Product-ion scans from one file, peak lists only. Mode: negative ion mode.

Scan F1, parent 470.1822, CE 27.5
'61.9884' '100', '177.0196' '4', '228.1123' '2', '301.1444' '9', '407.1891' '6', '410.2055' '8'

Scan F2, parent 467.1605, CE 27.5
'83.0504' '3', '107.0507' '3', '135.0455' '14', '213.0922' '4', '225.0922' '8', '226.1001' '8'
'251.1440' '2', '265.0868' '3', '277.1604' '3', '295.1700' '12', '321.1860' '2', '347.2018' '2'
'365.2122' '9', '391.1919' '40', '392.1958' '4', '409.2022' '100', '410.2054' '13', '467.1578' '4'

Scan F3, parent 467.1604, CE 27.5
'107.0505' '2', '135.0454' '9', '211.0765' '3', '213.0919' '4', '225.0921' '18', '226.0996' '6'
'237.0923' '4', '256.0750' '3', '265.1231' '2', '291.1046' '2', '307.1702' '9', '347.2017' '10'
'365.2110' '3', '373.1810' '7', '391.1918' '12', '409.2021' '100', '410.2056' '11', '467.1608' '7'

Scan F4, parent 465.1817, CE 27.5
'107.0506' '4', '225.0923' '37', '226.0980' '5', '237.0924' '2', '239.1075' '3', '241.1241' '2'
'279.1395' '22', '280.1425' '2', '363.2335' '36', '364.2363' '5', '407.2228' '100', '408.2260' '11'
'465.1814' '3'

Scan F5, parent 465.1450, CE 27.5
'59.0138' '4', '179.0868' '3', '211.0762' '3', '223.0766' '31', '224.0835' '7', '225.0916' '2'
'235.0766' '2', '237.0928' '2', '256.0750' '2', '263.0714' '9', '264.0772' '3', '293.1554' '7'
'318.1255' '4', '319.1337' '4', '363.1968' '16', '389.1762' '17', '390.1811' '2', '407.1864' '100'
'408.1900' '12', '465.1422' '4'

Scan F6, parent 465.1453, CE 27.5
'59.0139' '12', '71.0138' '2', '96.9602' '2', '179.0861' '3', '211.0760' '3', '223.0766' '35'
'224.0831' '7', '235.0760' '4', '237.0925' '2', '241.0516' '3', '263.1091' '2', '275.0713' '3'
'289.0867' '4', '305.1563' '6', '312.0645' '7', '322.0874' '2', '325.0353' '2', '331.1334' '3'
'345.1854' '8', '363.1962' '6', '389.1774' '8', '407.1866' '100', '408.1898' '12', '429.1523' '2'
'465.1468' '7'

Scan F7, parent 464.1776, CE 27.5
'59.0139' '35', '61.9884' '100', '71.0139' '4', '73.0296' '2', '78.9591' '8', '87.0088' '3'
'89.0245' '3', '122.0376' '2', '175.0764' '2', '219.0658' '3', '300.0262' '3', '301.0304' '7'
'302.0368' '2'

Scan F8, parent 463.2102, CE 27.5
'59.0139' '4', '108.0219' '44', '123.0454' '37', '137.0974' '2', '167.0351' '100', '168.0387' '3'
'173.9935' '6', '189.0169' '8', '207.0280' '3', '251.0182' '4', '271.0249' '3', '300.0276' '4'
'301.0357' '2', '325.0683' '2', '385.2164' '3', '387.2346' '4', '445.2755' '7', '463.2102' '15'

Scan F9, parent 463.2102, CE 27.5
'59.0139' '4', '108.0219' '44', '123.0454' '37', '137.0974' '2', '167.0351' '100', '168.0387' '3'
'173.9935' '6', '189.0169' '8', '207.0280' '3', '251.0182' '4', '271.0249' '3', '300.0276' '4'
'301.0357' '2', '325.0683' '2', '385.2164' '3', '387.2346' '4', '445.2755' '7', '463.2102' '15'

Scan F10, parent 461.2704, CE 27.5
'136.0165' '2', '146.0374' '3', '174.0322' '4', '202.0272' '14', '206.0222' '4', '229.0878' '3'
'234.0171' '9', '257.0821' '100', '258.0854' '7', '461.2697' '42'

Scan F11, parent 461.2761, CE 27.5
'59.0139' '100', '71.0138' '5', '85.0297' '2', '101.0245' '3', '103.0038' '2', '146.0378' '4'
'161.0458' '4', '164.0479' '3', '167.0501' '2', '179.0715' '13', '183.0450' '3', '195.0451' '6'
'211.0401' '7', '223.0401' '5', '224.0479' '5', '239.0350' '19', '257.0819' '2', '267.0300' '24'
'268.0374' '12', '282.0536' '69', '283.0605' '21', '401.2545' '6'

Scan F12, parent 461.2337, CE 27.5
'119.0504' '13', '121.0295' '2', '161.0609' '100', '162.0644' '5', '163.0403' '3', '175.0401' '8'
'187.0403' '3', '287.1655' '10', '299.1654' '52', '300.1686' '5', '417.2059' '4', '461.2368' '3'

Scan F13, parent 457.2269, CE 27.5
'99.9259' '5', '100.9337' '3', '115.9209' '100', '116.9210' '5', '116.9288' '6', '172.9550' '5'
'457.2262' '5'

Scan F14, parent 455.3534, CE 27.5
'455.3533' '100'

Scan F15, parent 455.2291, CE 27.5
'59.0138' '100', '119.0507' '2', '135.0453' '5', '151.0042' '2', '239.0351' '5', '254.0589' '4'
'282.0535' '16', '286.0482' '4', '297.0770' '18'

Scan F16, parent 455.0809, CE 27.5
'99.9260' '12', '115.9209' '8', '116.9287' '100', '117.9289' '5', '251.1088' '2', '353.1386' '2'
'419.0584' '4', '437.0701' '11', '455.0802' '4'

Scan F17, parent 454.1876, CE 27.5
'61.9883' '100', '94.8822' '7', '113.0977' '6', '343.3903' '6'

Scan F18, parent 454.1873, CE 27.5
'61.9882' '100', '91.9500' '56', '361.7124' '62'

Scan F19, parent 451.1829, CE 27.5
'57.0345' '7', '59.0138' '100', '61.9884' '17', '71.0139' '44', '73.0295' '14', '75.0088' '14'
'83.0136' '6', '85.0296' '24', '87.0086' '6', '87.0449' '5', '89.0245' '27', '99.0088' '11'
'101.0245' '32', '109.0295' '26', '113.0246' '31', '119.0351' '11', '121.0298' '9', '123.0452' '11'
'137.0246' '15', '149.0237' '7', '149.0449' '6', '157.0867' '6', '161.0244' '9', '161.0454' '8'
'165.0188' '7', '167.0350' '89', '179.0345' '6', '201.1123' '9', '209.0452' '7', '249.0616' '21'
'271.0601' '8', '289.0720' '57', '309.0832' '8', '319.1399' '50', '331.0816' '6', '451.1790' '75'

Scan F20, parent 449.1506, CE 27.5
'59.0138' '6', '177.1288' '2', '223.0766' '31', '224.0831' '6', '225.0916' '4', '251.0715' '2'
'263.0721' '2', '264.0793' '5', '303.1038' '8', '304.1107' '11', '312.0640' '3', '347.2017' '28'
'348.2051' '2', '373.1809' '22', '374.1836' '3', '391.1917' '100', '392.1955' '15', '449.1491' '4'

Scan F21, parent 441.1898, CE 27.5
'62.8713' '19', '67.2377' '17', '69.9711' '94', '75.5212' '18', '98.2059' '29', '109.4417' '20'
'126.0301' '18', '144.2753' '21', '220.4603' '20', '441.1879' '100'

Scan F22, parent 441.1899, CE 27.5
'59.0139' '49', '61.9883' '20', '71.0139' '28', '72.0189' '16', '89.0245' '30', '96.9599' '30'
'101.0247' '23', '119.0503' '25', '123.0442' '19', '163.0407' '38', '184.9547' '19', '286.6956' '17'
'441.1918' '100'

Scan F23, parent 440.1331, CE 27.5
'59.0139' '2', '61.9884' '6', '106.0424' '2', '108.0217' '2', '135.0455' '12', '149.0242' '3'
'149.0608' '11', '151.0401' '3', '190.0997' '3', '205.1236' '35', '241.0871' '4', '253.0876' '2'
'311.1655' '22', '312.1682' '4', '355.1553' '100', '356.1586' '12', '422.1691' '4', '440.1323' '5'

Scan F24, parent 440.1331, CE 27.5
'59.0139' '2', '61.9884' '6', '106.0424' '2', '108.0217' '2', '135.0455' '12', '149.0242' '3'
'149.0608' '11', '151.0401' '3', '190.0997' '3', '205.1236' '35', '241.0871' '4', '253.0876' '2'
'311.1655' '22', '312.1682' '4', '355.1553' '100', '356.1586' '12', '422.1691' '4', '440.1323' '5'

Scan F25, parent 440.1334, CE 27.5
'107.0505' '7', '135.0455' '32', '136.0484' '3', '225.0923' '8', '226.1002' '40', '227.1037' '2'
'241.1237' '56', '242.1270' '7', '268.0704' '2', '269.0824' '2', '293.1563' '3', '350.1118' '3'
'355.1554' '100', '356.1591' '13', '408.1535' '10', '422.1711' '2', '423.1798' '2'

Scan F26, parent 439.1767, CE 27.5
'65.0031' '7', '83.0504' '10', '93.0344' '7', '109.0300' '8', '119.0504' '62', '123.0817' '9'
'135.0455' '20', '136.0171' '8', '137.0248' '8', '145.0299' '20', '151.0038' '8', '159.0447' '7'
'163.0040' '39', '164.0101' '6', '165.0191' '9', '177.0194' '18', '203.0356' '16', '239.0696' '6'
'243.0669' '8', '257.0806' '5', '271.0593' '6', '277.1442' '6', '283.0618' '28', '287.0932' '9'
'295.0595' '6', '303.1222' '8', '317.1397' '14', '319.1165' '6', '323.0941' '11', '363.1247' '18'
'407.1503' '100', '408.1534' '16', '411.1818' '20', '421.1660' '17', '422.1693' '6', '439.1727' '79'

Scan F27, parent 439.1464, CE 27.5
'59.0138' '83', '71.0139' '30', '72.9932' '11', '75.0088' '29', '83.0139' '5', '85.0295' '32'
'85.0660' '100', '86.0693' '5', '87.0087' '10', '89.0248' '12', '95.0140' '7', '96.9602' '8'
'99.0089' '20', '111.0089' '33', '113.0246' '34', '113.0610' '69', '115.0042' '5', '115.0403' '34'
'129.0196' '5', '133.0506' '7', '138.0557' '4', '139.0041' '17', '143.0353' '9', '150.0322' '10'
'157.0507' '19', '165.0557' '12', '171.0295' '13', '175.0245' '6', '195.0664' '15', '249.0618' '96'
'250.0654' '6', '263.0776' '16', '267.0725' '24', '281.0878' '9', '309.0829' '32', '439.1436' '51'

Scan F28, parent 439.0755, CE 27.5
'78.9591' '10', '79.9575' '2', '96.9602' '100', '96.9695' '20'

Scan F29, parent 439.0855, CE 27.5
'99.9260' '26', '100.9336' '8', '115.9209' '54', '116.9288' '100', '117.9290' '5', '277.1244' '3'
'291.1391' '6', '308.0150' '3', '325.0179' '3', '337.0184' '3', '337.1453' '2', '352.0044' '10'
'353.0088' '3', '362.0617' '6', '376.0414' '5', '377.0866' '4', '380.0727' '2', '394.0517' '4'
'395.0957' '3', '406.0520' '12', '407.0561' '2', '409.0749' '2', '421.0753' '74', '422.0773' '13'
'439.0865' '20'

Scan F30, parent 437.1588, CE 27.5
'59.0137' '4', '71.0502' '5', '95.0137' '3', '119.0503' '4', '123.0091' '3', '135.0454' '15'
'137.0248' '5', '147.0456' '3', '151.0043' '3', '207.1030' '30', '223.0756' '3', '225.0919' '4'
'233.1188' '3', '235.0771' '3', '237.0923' '28', '238.0977' '6', '239.1075' '3', '241.1234' '5'
'251.1078' '4', '253.1237' '16', '278.1315' '3', '279.1391' '3', '293.1549' '26', '295.1337' '3'
'297.0761' '3', '301.1081' '3', '309.1494' '17', '311.1654' '57', '312.1684' '6', '325.1427' '6'
'355.1553' '100', '356.1584' '11', '361.1058' '4', '377.1367' '28', '378.1388' '4', '437.1542' '31'

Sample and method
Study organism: Amorpha fruticosa
Mass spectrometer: Q Exactive
Dataset: Reference metabolome of Amorpha fruticosa, several tissues, redundant spectra removed
